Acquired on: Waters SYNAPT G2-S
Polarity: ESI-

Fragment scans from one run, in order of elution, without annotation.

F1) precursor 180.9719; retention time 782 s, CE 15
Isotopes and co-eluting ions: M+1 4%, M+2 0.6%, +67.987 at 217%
m/z	Relative
140.941	100

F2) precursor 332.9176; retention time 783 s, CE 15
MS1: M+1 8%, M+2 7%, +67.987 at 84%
m/z	Relative
314.087	76
297.218	24
291.773	47
209.080	31
205.166	28
202.046	18
152.876	18
117.034	31
112.986	100
105.032	31
89.037	27
86.096	34

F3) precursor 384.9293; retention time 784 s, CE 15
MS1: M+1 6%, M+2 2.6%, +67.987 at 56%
m/z	Relative
329.371	41
301.158	28
297.996	28
267.015	39
264.987	94
248.137	30
209.917	37
183.043	100
137.055	50
116.925	28
112.985	87
104.957	31

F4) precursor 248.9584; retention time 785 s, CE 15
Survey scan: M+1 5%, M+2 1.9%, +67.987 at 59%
m/z	Relative
223.224	40
209.095	100
204.005	32
203.818	54
200.894	42
189.067	37
161.115	45
153.067	34
133.877	29
116.927	28
116.028	49
85.017	37
76.992	32
69.901	38

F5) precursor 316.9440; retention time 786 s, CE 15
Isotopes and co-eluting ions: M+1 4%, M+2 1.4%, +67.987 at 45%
m/z	Relative
291.121	12
266.137	19
261.178	25
230.032	14
218.068	37
207.169	11
167.039	14
157.944	17
112.985	100
100.932	14

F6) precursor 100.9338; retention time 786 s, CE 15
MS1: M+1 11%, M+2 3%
m/z	Relative
100.937	100
100.933	32
85.935	91

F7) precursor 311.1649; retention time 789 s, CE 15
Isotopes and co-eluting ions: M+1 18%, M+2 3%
m/z	Relative
311.165	86
295.050	1
239.069	2
221.879	1
197.028	2
185.008	6
184.015	14
183.011	100
170.003	2
149.152	1
120.053	1
119.050	16
100.934	1

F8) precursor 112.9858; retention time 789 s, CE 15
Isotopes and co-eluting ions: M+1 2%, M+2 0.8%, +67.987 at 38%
m/z	Relative
97.947	100

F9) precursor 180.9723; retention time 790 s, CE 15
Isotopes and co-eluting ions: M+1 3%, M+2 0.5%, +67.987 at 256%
m/z	Relative
140.997	100
119.051	62
94.869	70
79.868	30

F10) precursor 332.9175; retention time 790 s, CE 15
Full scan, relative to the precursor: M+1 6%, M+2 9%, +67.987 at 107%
m/z	Relative
293.004	23
266.044	12
265.145	31
263.056	8
259.054	13
242.161	8
227.195	16
165.053	17
113.101	9
112.985	100
100.129	26

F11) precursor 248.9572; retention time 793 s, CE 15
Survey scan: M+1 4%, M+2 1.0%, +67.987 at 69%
m/z	Relative
233.972	78
213.073	86
203.829	53
196.073	53
188.006	57
168.068	52
164.199	50
123.976	50
121.027	78
117.081	50
114.956	100
111.018	57
109.996	62
95.042	57

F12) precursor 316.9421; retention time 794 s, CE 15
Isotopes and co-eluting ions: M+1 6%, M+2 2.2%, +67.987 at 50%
m/z	Relative
302.038	45
283.029	76
252.979	100
202.952	76
181.034	67
135.968	48
112.986	91
109.934	91
77.071	48

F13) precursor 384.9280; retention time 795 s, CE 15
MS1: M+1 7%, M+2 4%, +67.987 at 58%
m/z	Relative
311.164	43
296.108	48
228.188	27
197.027	23
193.082	32
183.011	42
179.104	36
112.987	100
112.983	44
98.023	27

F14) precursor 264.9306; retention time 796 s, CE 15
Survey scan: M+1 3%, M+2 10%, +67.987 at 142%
m/z	Relative
225.282	67
200.850	100
166.982	85
112.983	79
96.961	36
96.958	85
72.044	100
61.016	61

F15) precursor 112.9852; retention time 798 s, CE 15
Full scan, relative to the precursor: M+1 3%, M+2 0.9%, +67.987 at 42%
m/z	Relative
58.214	100

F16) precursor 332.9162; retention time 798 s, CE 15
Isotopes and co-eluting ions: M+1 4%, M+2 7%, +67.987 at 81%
m/z	Relative
319.984	25
256.006	17
243.972	29
236.981	23
218.959	23
196.089	15
112.986	100
96.960	18

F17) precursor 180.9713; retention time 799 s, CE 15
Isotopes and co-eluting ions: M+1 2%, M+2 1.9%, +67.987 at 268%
m/z	Relative
151.028	42
119.050	100

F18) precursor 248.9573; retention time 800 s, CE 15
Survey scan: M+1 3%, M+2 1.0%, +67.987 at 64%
m/z	Relative
235.797	63
234.007	42
217.155	38
192.809	48
191.821	54
175.112	52
170.180	62
166.182	84
120.935	42
112.984	99
112.114	99
106.013	100
96.953	62
85.877	56

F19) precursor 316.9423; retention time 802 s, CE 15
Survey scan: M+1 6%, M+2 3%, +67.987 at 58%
m/z	Relative
310.851	18
277.911	19
231.042	27
211.085	17
199.850	23
189.081	28
175.024	22
146.068	66
120.159	69
115.922	51
112.987	100
112.983	46
73.065	22

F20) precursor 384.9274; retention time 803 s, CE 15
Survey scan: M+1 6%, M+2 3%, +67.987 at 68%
m/z	Relative
368.119	16
325.982	9
319.957	10
312.169	13
296.146	16
268.041	15
226.085	8
183.850	8
180.970	10
167.030	13
116.928	22
112.987	100
112.983	25
96.962	10

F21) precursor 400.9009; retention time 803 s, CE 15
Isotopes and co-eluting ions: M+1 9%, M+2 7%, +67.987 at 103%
m/z	Relative
322.042	3
302.222	4
285.070	10
283.032	5
248.021	5
173.080	4
130.088	9
122.070	7
116.930	14
112.986	100
96.962	6
96.956	6

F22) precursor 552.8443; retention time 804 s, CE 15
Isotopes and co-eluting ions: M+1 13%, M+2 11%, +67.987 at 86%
m/z	Relative
525.018	3
264.937	4
250.965	2
248.957	19
231.930	2
206.897	3
187.939	3
180.972	13
171.878	3
169.969	2
113.986	2
113.113	2
112.985	100
68.996	2

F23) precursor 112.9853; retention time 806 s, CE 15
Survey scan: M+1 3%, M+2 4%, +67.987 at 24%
m/z	Relative
99.927	100
92.380	14
85.038	40

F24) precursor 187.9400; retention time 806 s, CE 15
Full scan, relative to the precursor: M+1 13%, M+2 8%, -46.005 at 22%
m/z	Relative
172.860	68
169.865	59
130.615	55
72.996	100

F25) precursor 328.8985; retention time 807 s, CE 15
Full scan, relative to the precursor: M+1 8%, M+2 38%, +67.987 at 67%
m/z	Relative
310.837	42
254.027	45
245.830	66
192.999	49
191.037	48
185.013	59
183.857	39
180.920	59
174.959	72
136.891	50
132.905	39
130.967	100
120.152	39
102.935	98

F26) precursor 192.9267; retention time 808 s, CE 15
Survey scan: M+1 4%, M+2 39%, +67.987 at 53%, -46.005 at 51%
m/z	Relative
177.908	18
148.895	19
147.902	43
146.902	13
132.904	100
102.932	80

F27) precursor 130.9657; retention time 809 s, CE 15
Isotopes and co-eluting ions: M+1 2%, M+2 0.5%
m/z	Relative
113.235	85
73.151	95
50.730	100

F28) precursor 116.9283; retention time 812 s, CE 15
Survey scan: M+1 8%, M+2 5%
m/z	Relative
116.927	30
101.930	9
101.924	10
100.925	5
99.926	100
95.886	6

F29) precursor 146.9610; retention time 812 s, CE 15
m/z	Relative
100.926	100

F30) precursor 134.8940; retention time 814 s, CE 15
m/z	Relative
134.896	100
92.907	57

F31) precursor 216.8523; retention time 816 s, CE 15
m/z	Relative
201.856	10
201.850	11
200.849	16
199.851	100
187.858	10
170.792	12
166.864	69
164.085	9
156.888	9
128.877	9
125.872	9
118.927	26
116.928	12
99.925	28

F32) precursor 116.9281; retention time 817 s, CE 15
m/z	Relative
116.927	29
101.930	6
99.925	100
96.131	8
85.886	13

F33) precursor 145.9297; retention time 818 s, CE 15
m/z	Relative
87.584	100

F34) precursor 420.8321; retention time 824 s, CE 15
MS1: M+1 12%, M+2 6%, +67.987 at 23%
m/z	Relative
313.225	20
294.824	34
250.835	32
237.178	46
218.865	50
206.848	72
195.914	21
174.878	100
151.920	30
149.910	48
149.906	32
146.940	23
102.948	49
58.959	25

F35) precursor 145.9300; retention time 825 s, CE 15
m/z	Relative
142.366	38
120.204	36
108.313	70
93.623	100
84.099	43
69.075	50
65.216	36

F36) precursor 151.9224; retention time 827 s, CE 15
m/z	Relative
132.901	100

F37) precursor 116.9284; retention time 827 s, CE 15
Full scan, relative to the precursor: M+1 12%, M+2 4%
m/z	Relative
116.931	22
101.924	60
99.927	100

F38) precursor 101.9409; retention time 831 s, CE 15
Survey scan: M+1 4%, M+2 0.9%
m/z	Relative
100.221	100

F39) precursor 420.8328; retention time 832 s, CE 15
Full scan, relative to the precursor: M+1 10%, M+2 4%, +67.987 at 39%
m/z	Relative
352.844	27
294.824	22
250.835	95
239.902	39
218.868	60
206.848	65
204.850	26
174.876	40
173.156	21
166.908	28
151.921	50
146.938	100
130.888	52
102.949	93

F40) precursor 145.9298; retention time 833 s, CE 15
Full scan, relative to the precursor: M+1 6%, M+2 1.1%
m/z	Relative
117.646	60
112.999	45
105.421	100
102.949	38
94.724	45
50.423	31

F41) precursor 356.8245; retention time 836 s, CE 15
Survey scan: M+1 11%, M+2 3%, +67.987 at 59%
m/z	Relative
309.939	7
250.839	11
224.834	6
222.823	6
211.859	6
207.850	9
206.855	20
206.849	100
204.832	12
166.911	19
160.924	12
150.914	6
132.903	12
76.969	7

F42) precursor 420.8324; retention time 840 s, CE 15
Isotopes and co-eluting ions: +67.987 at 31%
m/z	Relative
250.837	36
248.841	37
206.848	41
204.854	40
190.928	26
174.876	100
167.916	31
150.915	28
149.908	43
148.900	45
146.941	23
130.889	45
102.949	58
74.955	28

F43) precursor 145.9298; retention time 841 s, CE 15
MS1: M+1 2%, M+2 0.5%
m/z	Relative
101.943	100

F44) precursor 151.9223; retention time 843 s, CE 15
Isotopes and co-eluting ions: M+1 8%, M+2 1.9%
m/z	Relative
132.446	100

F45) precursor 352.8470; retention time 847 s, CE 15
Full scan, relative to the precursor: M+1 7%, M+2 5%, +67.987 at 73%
m/z	Relative
273.129	14
250.838	14
224.863	15
224.857	14
222.845	14
204.856	24
174.879	34
152.921	16
151.922	54
150.914	36
149.907	100
144.868	13
130.890	35
102.948	14

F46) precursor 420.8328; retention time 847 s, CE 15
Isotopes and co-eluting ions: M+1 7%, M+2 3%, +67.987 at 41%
m/z	Relative
376.784	33
250.840	79
239.898	56
220.852	67
206.848	100
195.908	34
166.909	65
158.975	32
151.922	70
150.907	37
149.903	44
147.911	51
130.887	40
102.949	68

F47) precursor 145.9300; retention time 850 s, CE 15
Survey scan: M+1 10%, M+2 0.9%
m/z	Relative
120.521	100
118.304	76
81.668	76
73.529	90

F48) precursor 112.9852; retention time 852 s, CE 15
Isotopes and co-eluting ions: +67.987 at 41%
m/z	Relative
99.926	100

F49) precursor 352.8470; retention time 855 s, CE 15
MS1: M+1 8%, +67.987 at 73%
m/z	Relative
335.725	25
262.852	42
239.903	22
219.883	55
195.913	52
175.871	22
151.924	68
150.916	35
149.909	44
149.905	71
136.947	34
130.892	28
130.888	100
128.872	22

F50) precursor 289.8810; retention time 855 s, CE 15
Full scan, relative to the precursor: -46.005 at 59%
m/z	Relative
229.884	35
227.885	31
227.857	37
226.872	81
211.866	33
209.876	100
209.868	28
207.860	91
200.849	37
199.938	37
163.047	56
154.933	52
147.891	52
146.167	43

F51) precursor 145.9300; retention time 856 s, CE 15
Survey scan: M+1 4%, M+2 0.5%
m/z	Relative
103.421	100

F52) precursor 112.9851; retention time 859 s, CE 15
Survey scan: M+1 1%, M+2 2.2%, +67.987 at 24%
m/z	Relative
99.926	100

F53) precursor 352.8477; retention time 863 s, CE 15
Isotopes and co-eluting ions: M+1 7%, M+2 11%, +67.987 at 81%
m/z	Relative
286.843	55
265.092	45
220.821	44
206.849	60
195.911	90
188.862	38
174.876	69
151.923	52
146.938	48
132.898	100
131.897	40
130.889	84
107.036	57
102.950	35

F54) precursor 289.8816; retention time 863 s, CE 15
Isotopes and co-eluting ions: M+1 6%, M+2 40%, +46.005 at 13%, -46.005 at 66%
m/z	Relative
245.858	93
243.880	79
229.885	60
229.873	25
227.879	88
227.845	100
225.866	58
209.873	21
207.856	47
165.901	40
156.842	25
155.950	47

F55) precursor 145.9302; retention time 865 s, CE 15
m/z	Relative
143.889	74
113.901	32
102.436	86
95.284	36
83.638	100
72.423	32

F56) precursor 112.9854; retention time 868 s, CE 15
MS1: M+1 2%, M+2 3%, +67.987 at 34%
m/z	Relative
99.926	100

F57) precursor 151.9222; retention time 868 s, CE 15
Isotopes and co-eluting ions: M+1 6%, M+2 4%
m/z	Relative
130.936	100

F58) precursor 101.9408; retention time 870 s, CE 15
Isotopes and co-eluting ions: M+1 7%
m/z	Relative
99.926	100

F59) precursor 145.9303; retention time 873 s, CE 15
m/z	Relative
141.964	100
140.592	35
126.373	35

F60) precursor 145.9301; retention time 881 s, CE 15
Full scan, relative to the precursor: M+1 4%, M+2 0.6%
m/z	Relative
101.023	86
77.326	100
72.533	50
70.544	93
53.805	64

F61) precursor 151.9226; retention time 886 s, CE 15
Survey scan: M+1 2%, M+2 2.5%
m/z	Relative
56.679	100

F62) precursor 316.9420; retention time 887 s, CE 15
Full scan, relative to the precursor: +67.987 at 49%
m/z	Relative
272.883	36
272.877	61
255.880	31
245.833	48
227.867	45
226.877	21
226.873	66
224.238	53
208.868	100
204.920	50
192.872	29
185.864	52
181.221	26
160.892	26

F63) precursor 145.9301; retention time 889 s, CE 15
m/z	Relative
139.788	74
103.710	64
94.527	69
91.881	100
89.768	38

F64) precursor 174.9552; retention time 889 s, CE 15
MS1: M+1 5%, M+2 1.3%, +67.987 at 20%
m/z	Relative
146.964	100
131.060	33

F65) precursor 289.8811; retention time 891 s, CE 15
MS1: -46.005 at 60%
m/z	Relative
245.854	57
244.891	84
244.885	93
243.877	42
227.883	63
227.861	40
225.864	100
209.023	57
208.865	36
205.070	40
164.933	38
140.876	42
127.958	34

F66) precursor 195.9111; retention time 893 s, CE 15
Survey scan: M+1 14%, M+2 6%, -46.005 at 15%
m/z	Relative
131.901	100

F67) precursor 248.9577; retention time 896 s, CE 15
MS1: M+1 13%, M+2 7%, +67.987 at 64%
m/z	Relative
215.818	38
180.914	64
152.919	100
140.913	47
135.912	40
112.986	38
92.928	38

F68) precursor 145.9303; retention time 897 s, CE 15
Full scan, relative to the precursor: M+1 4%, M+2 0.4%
m/z	Relative
107.092	81
104.477	62
100.060	100
55.447	72

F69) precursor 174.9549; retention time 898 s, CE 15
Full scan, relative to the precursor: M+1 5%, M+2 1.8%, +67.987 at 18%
m/z	Relative
138.932	55
86.974	100

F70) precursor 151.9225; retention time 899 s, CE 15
m/z	Relative
136.947	100
115.135	39
